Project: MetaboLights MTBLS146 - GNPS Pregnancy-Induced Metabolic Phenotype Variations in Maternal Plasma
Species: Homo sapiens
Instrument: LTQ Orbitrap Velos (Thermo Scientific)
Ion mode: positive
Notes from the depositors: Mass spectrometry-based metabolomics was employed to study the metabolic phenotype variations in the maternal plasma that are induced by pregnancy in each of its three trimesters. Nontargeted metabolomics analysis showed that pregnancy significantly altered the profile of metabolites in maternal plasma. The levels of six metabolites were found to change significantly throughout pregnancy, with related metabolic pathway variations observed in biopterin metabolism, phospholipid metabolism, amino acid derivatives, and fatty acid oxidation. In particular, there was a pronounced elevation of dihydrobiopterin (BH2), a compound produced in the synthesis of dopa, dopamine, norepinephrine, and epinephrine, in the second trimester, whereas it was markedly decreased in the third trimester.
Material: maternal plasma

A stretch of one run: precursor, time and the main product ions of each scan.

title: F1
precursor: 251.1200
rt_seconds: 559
msms:
  222.987: 999
  205.000: 188
  219.013: 167
  233.138: 114
  207.039: 51
  209.068: 47
  191.016: 43
  147.169: 33
  223.845: 19
  221.086: 18
  217.054: 15
  237.027: 14
  195.155: 14
  215.208: 13
  177.102: 11
  192.998: 11

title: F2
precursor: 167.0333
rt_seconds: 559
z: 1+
msms:
  127.059: 999
  139.072: 811
  134.989: 507
  149.077: 411
  121.093: 168
  120.128: 143
  137.026: 121
  105.141: 105
  79.088: 64
  125.140: 53
  81.060: 53
  107.143: 45
  93.119: 20
  136.129: 20
  138.134: 18
  131.143: 18
  150.107: 14
  153.068: 12
  148.100: 12
  167.030: 11

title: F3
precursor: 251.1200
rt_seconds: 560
msms:
  222.967: 999
  219.009: 179
  205.022: 162
  233.151: 106
  191.064: 56
  207.005: 47
  147.058: 37
  208.991: 34
  236.874: 27
  206.127: 17
  220.960: 16
  215.271: 15
  195.079: 11
  189.211: 10
  175.062: 10

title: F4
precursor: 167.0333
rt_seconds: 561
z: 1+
msms:
  127.060: 999
  139.077: 707
  135.013: 524
  149.106: 471
  121.157: 193
  137.055: 165
  105.077: 103
  123.163: 58
  125.160: 50
  81.116: 28
  128.085: 23
  97.130: 22
  148.151: 18
  138.145: 17

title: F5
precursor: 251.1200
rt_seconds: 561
msms:
  223.028: 999
  218.999: 176
  204.977: 175
  233.111: 112
  207.032: 52
  191.021: 42
  209.001: 36
  147.098: 26
  237.089: 21
  206.131: 16
  220.974: 15
  177.163: 11
  195.082: 10

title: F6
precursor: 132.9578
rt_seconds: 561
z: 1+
msms:
  88.993: 999
  101.025: 524
  105.055: 134
  87.058: 119
  86.094: 102
  88.050: 54
  90.128: 46
  115.082: 32
  97.051: 24
  119.133: 15
  103.010: 14
  116.118: 14
  104.139: 13
  114.148: 11

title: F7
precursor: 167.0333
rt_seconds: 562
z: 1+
msms:
  127.011: 999
  139.041: 787
  135.005: 603
  149.030: 591
  121.102: 199
  120.066: 195
  105.060: 184
  137.001: 149
  123.129: 80
  125.088: 74
  79.029: 67
  81.054: 65
  109.070: 45
  111.120: 41
  150.115: 36
  148.079: 25
  95.078: 21
  131.174: 21
  153.067: 18
  84.992: 18
  127.949: 16
  122.131: 12
  151.024: 11

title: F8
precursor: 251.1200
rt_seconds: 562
msms:
  223.021: 999
  219.008: 182
  205.013: 124
  233.103: 78
  206.995: 55
  190.971: 40
  209.016: 39
  147.127: 21
  236.949: 18
  193.197: 13
  206.080: 13
  167.174: 11
  177.133: 11
  221.074: 11

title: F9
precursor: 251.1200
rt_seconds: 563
msms:
  223.045: 999
  219.052: 168
  205.052: 130
  233.126: 109
  207.064: 58
  191.007: 46
  209.029: 30
  237.060: 14
  147.096: 14
  206.239: 13
  217.197: 13
  215.268: 11
  195.135: 10

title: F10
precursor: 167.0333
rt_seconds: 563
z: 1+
msms:
  127.043: 999
  139.069: 799
  149.048: 723
  134.989: 720
  121.122: 301
  120.119: 201
  137.021: 197
  105.071: 193
  125.101: 84
  123.156: 72
  109.121: 53
  148.130: 36
  131.166: 29
  138.153: 28
  150.105: 22
  153.004: 18
  124.087: 18
  151.086: 14
  134.154: 14
  140.158: 12
  147.049: 11
  71.074: 10

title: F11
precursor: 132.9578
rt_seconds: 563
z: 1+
msms:
  89.000: 999
  101.015: 582
  105.081: 205
  87.038: 142
  88.094: 59
  115.030: 45
  90.082: 39
  91.128: 17
  119.044: 17
  97.133: 14
  116.104: 12
  73.104: 11

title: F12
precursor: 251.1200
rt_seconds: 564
msms:
  223.001: 999
  218.974: 141
  204.990: 124
  233.098: 89
  206.991: 51
  191.024: 49
  208.981: 35
  236.997: 18
  147.055: 18
  206.145: 15
  177.157: 14
  215.203: 11
